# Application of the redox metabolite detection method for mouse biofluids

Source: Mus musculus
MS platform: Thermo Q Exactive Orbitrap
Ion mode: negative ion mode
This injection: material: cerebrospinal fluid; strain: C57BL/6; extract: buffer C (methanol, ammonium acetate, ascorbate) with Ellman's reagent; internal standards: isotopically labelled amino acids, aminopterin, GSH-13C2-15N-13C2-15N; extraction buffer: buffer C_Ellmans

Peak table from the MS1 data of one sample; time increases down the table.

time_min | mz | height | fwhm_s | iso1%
0.51 | 94.982 | 2.4e6 | 11 | -
0.51 | 91.024 | 9.0e5 | 9 | -
0.51 | 171.142 | 3.2e5 | 24 | -
0.51 | 129.094 | 1.4e5 | 20 | -
0.51 | 128.038 | 1.4e5 | 20 | -
0.51 | 129.022 | 1.4e5 | 15 | -
0.53 | 76.971 | 2.2e5 | 11 | -
0.53 | 95.982 | 1.3e5 | 26 | -
0.53 | 115.042 | 1.1e5 | 32 | -
0.56 | 394.971 | 7.2e5 | 2 | 15
0.56 | 257.985 | 1.3e5 | 3 | -
0.61 | 255.239 | 1.9e6 | 18 | -
0.61 | 265.153 | 3.4e5 | 13 | -
0.61 | 241.222 | 3.0e5 | 13 | -
0.63 | 94.982 | 2.3e6 | 6 | -
0.63 | 91.024 | 8.5e5 | 8 | -
0.63 | 282.258 | 2.4e5 | 12 | -
0.63 | 135.032 | 2.2e5 | 15 | -
0.63 | 237.130 | 1.3e5 | 12 | 15
0.66 | 87.047 | 1.4e5 | 9 | -
0.68 | 394.973 | 2.4e5 | 3 | 15
0.68 | 135.973 | 9.6e5 | 12 | -
0.68 | 143.110 | 6.6e5 | 20 | -
0.68 | 116.931 | 3.8e5 | 9 | -
0.68 | 166.058 | 2.0e5 | 29 | -
0.71 | 101.063 | 1.8e5 | 21 | -
0.73 | 116.934 | 2.8e5 | 5 | -
0.76 | 135.975 | 9.9e5 | 9 | -
0.76 | 394.976 | 9.4e5 | 3 | 16
0.76 | 121.034 | 2.8e5 | 8 | -
0.76 | 257.988 | 1.4e5 | 3 | -
0.78 | 171.144 | 2.9e5 | 8 | -
0.78 | 93.038 | 1.4e5 | 9 | -
0.78 | 129.096 | 1.4e5 | 9 | 10
0.78 | 138.024 | 1.1e5 | 9 | -
0.78 | 80.968 | 1.1e5 | 8 | -
0.80 | 394.982 | 1.3e5 | 6 | -
0.81 | 325.198 | 5.0e5 | 4 | -
0.81 | 339.214 | 2.8e5 | 6 | -
0.81 | 279.245 | 2.5e5 | 6 | -
0.81 | 135.034 | 2.3e5 | 9 | -
0.81 | 76.972 | 2.2e5 | 14 | -
0.81 | 117.023 | 1.6e5 | 6 | -
0.81 | 111.012 | 1.4e5 | 6 | -
0.81 | 87.048 | 1.4e5 | 8 | -
0.81 | 168.087 | 1.3e5 | 8 | -
0.81 | 128.038 | 1.3e5 | 24 | -
0.81 | 188.945 | 1.2e5 | 8 | -
0.81 | 185.117 | 1.1e5 | 8 | -
0.83 | 177.098 | 2.2e5 | 8 | -
0.83 | 165.022 | 2.0e5 | 163 | -
0.83 | 269.258 | 1.4e5 | 6 | 20
0.86 | 151.045 | 1.3e5 | 9 | -
0.86 | 233.162 | 1.1e5 | 5 | -
0.88 | 166.059 | 1.7e5 | 11 | -
0.90 | 394.972 | 1.2e6 | 3 | 15
0.91 | 257.986 | 1.5e5 | 3 | -
0.91 | 228.935 | 1.4e5 | 55 | -
0.93 | 143.110 | 6.4e5 | 6 | -
0.93 | 199.174 | 4.6e5 | 6 | -
0.93 | 171.142 | 2.9e5 | 6 | -
0.93 | 76.971 | 2.1e5 | 6 | -
0.93 | 89.026 | 2.1e5 | 5 | -
0.93 | 129.022 | 1.2e5 | 8 | -
0.93 | 194.909 | 1.0e5 | 18 | -
0.96 | 94.983 | 2.4e6 | 6 | -
0.96 | 157.126 | 6.3e5 | 8 | -
0.96 | 135.032 | 2.0e5 | 8 | -
0.96 | 166.057 | 1.6e5 | 5 | -
0.96 | 95.982 | 1.3e5 | 8 | -
0.96 | 93.036 | 1.3e5 | 8 | -
1.01 | 115.078 | 3.6e5 | 14 | -
1.03 | 394.973 | 3.6e5 | 3 | 15
1.03 | 135.973 | 1.0e6 | 12 | 2
1.03 | 175.027 | 1.7e5 | 48 | -
1.03 | 116.931 | 1.4e5 | 8 | -
1.03 | 138.022 | 1.1e5 | 15 | -
1.06 | 143.110 | 6.8e5 | 11 | -
1.06 | 151.043 | 1.2e5 | 15 | -
1.06 | 80.967 | 1.2e5 | 15 | -
1.08 | 94.982 | 2.5e6 | 11 | -
1.08 | 121.032 | 2.9e5 | 8 | -
1.08 | 76.971 | 2.6e5 | 11 | -
1.08 | 89.026 | 2.4e5 | 6 | -
1.08 | 135.032 | 2.2e5 | 8 | -
1.08 | 100.987 | 2.1e5 | 11 | -
1.08 | 93.036 | 1.5e5 | 8 | -
1.08 | 129.094 | 1.5e5 | 15 | -
1.08 | 129.022 | 1.4e5 | 8 | -
1.08 | 95.982 | 1.3e5 | 6 | -
1.08 | 110.027 | 1.2e5 | 17 | -
1.08 | 115.042 | 1.1e5 | 17 | -
1.11 | 91.024 | 8.7e5 | 11 | 3
1.16 | 122.969 | 1.1e5 | 60 | -
1.19 | 94.982 | 2.4e6 | 6 | -
1.19 | 95.982 | 1.3e5 | 11 | -
1.26 | 94.982 | 2.5e6 | 5 | -
1.26 | 91.023 | 8.1e5 | 5 | -
1.26 | 396.966 | 2.6e5 | 5 | -
1.26 | 129.021 | 1.3e5 | 11 | -
1.29 | 135.973 | 1.2e6 | 18 | -
1.29 | 171.142 | 3.1e5 | 42 | -
1.31 | 94.984 | 2.4e5 | 6 | -
1.34 | 94.982 | 2.4e6 | 14 | -
1.34 | 394.970 | 1.5e5 | 12 | -
1.39 | 135.032 | 2.1e5 | 27 | -
1.41 | 143.110 | 6.1e5 | 33 | -
1.41 | 89.025 | 2.4e5 | 9 | -
1.46 | 135.973 | 1.0e6 | 9 | -
1.46 | 115.078 | 3.4e5 | 21 | -
1.46 | 166.057 | 1.9e5 | 42 | -
1.51 | 100.987 | 2.2e5 | 29 | -
1.51 | 151.042 | 1.3e5 | 33 | -
1.54 | 94.982 | 2.5e6 | 6 | -
1.54 | 76.971 | 2.4e5 | 21 | -
1.59 | 115.078 | 3.4e5 | 27 | -
1.64 | 188.942 | 1.3e5 | 56 | -
1.66 | 94.984 | 1.9e5 | 5 | -
1.66 | 172.961 | 1.3e5 | 66 | -
1.69 | 394.971 | 1.3e5 | 6 | -
1.74 | 94.982 | 2.4e6 | 6 | -
1.74 | 89.026 | 2.3e5 | 6 | -
1.76 | 394.971 | 1.2e5 | 4 | -
1.76 | 206.953 | 1.1e5 | 54 | -
1.79 | 135.973 | 9.8e5 | 12 | -
1.79 | 166.057 | 2.0e5 | 16 | -
1.81 | 80.966 | 1.4e5 | 27 | -
1.81 | 96.979 | 1.1e5 | 37 | -
1.84 | 143.110 | 6.7e5 | 10 | 11
1.86 | 485.999 | 1.6e5 | 9 | -
1.86 | 265.152 | 1.3e6 | 10 | 12
1.86 | 283.268 | 7.8e5 | 35 | 22
1.86 | 311.173 | 7.1e5 | 39 | 18
1.86 | 157.126 | 7.0e5 | 16 | -
1.86 | 297.158 | 3.5e5 | 12 | 17
1.86 | 689.166 | 3.0e5 | 7 | 32
1.86 | 394.013 | 2.0e5 | 10 | -
1.86 | 309.179 | 1.9e5 | 12 | -
1.88 | 422.973 | 4.9e5 | 9 | -
1.88 | 506.986 | 3.1e5 | 13 | 25
1.89 | 91.023 | 9.0e5 | 9 | -
1.89 | 89.026 | 2.8e5 | 19 | -
1.89 | 423.050 | 2.1e5 | 7 | -
1.89 | 379.053 | 2.1e5 | 6 | -
1.89 | 869.000 | 1.9e5 | 12 | -
1.89 | 815.043 | 1.7e5 | 9 | 50
1.89 | 94.116 | 1.6e5 | 9 | -
1.89 | 226.009 | 1.4e5 | 6 | -
1.89 | 427.006 | 1.3e5 | 10 | -
1.89 | 735.186 | 1.2e5 | 10 | -
1.89 | 675.150 | 1.2e5 | 10 | -
1.89 | 293.147 | 1.1e5 | 6 | -
1.89 | 438.997 | 1.1e5 | 9 | -
1.89 | 337.018 | 1.1e5 | 10 | -
1.89 | 456.970 | 1.1e5 | 6 | -
1.91 | 454.975 | 1.2e6 | 10 | -
1.91 | 351.985 | 1.2e6 | 10 | -
1.91 | 332.011 | 7.2e5 | 9 | -
1.91 | 260.996 | 3.3e5 | 10 | 23
1.91 | 244.012 | 2.4e5 | 10 | -
1.91 | 364.972 | 1.4e5 | 6 | -
1.91 | 180.015 | 4.6e5 | 9 | -
1.91 | 265.033 | 2.9e5 | 7 | -
1.91 | 224.006 | 2.5e5 | 9 | -
1.91 | 151.983 | 2.1e5 | 10 | -
1.91 | 135.032 | 2.0e5 | 31 | -
1.91 | 185.972 | 1.8e5 | 9 | -
1.91 | 87.046 | 1.7e5 | 16 | -
1.91 | 95.982 | 1.6e5 | 27 | -
1.91 | 420.040 | 1.4e5 | 6 | -
1.91 | 94.114 | 1.4e5 | 9 | -
1.91 | 228.208 | 1.4e5 | 22 | -
1.91 | 801.028 | 1.2e5 | 9 | -
1.91 | 124.000 | 1.2e5 | 7 | -
1.91 | 426.994 | 1.1e5 | 7 | -
1.91 | 864.973 | 1.1e5 | 7 | -
1.93 | 317.995 | 4.8e5 | 7 | -
1.94 | 228.001 | 2.7e6 | 9 | 9
1.94 | 347.040 | 2.0e6 | 9 | 13
1.94 | 291.007 | 1.5e6 | 8 | 12
1.94 | 152.991 | 1.4e6 | 10 | -
1.94 | 818.985 | 1.3e6 | 7 | 36
1.94 | 169.994 | 1.3e6 | 9 | -
1.94 | 374.251 | 1.1e6 | 13 | 27
1.94 | 275.012 | 1.1e6 | 8 | 13
1.94 | 335.022 | 1.0e6 | 9 | 11
1.94 | 352.977 | 7.8e5 | 10 | 17
1.94 | 440.960 | 7.1e5 | 8 | 16
1.94 | 349.014 | 5.5e5 | 10 | 30
1.94 | 391.031 | 4.8e5 | 8 | 22
1.94 | 274.005 | 4.7e5 | 9 | -
1.94 | 352.987 | 4.1e5 | 6 | 15
1.94 | 275.984 | 3.4e5 | 9 | -
1.94 | 276.992 | 3.2e5 | 9 | -
1.94 | 416.954 | 2.8e5 | 15 | 19
1.94 | 248.084 | 2.8e5 | 9 | 32
1.94 | 455.979 | 2.6e5 | 9 | -
1.94 | 290.995 | 2.5e5 | 9 | -
1.94 | 332.980 | 2.2e5 | 9 | -
1.94 | 255.243 | 2.0e5 | 6 | -
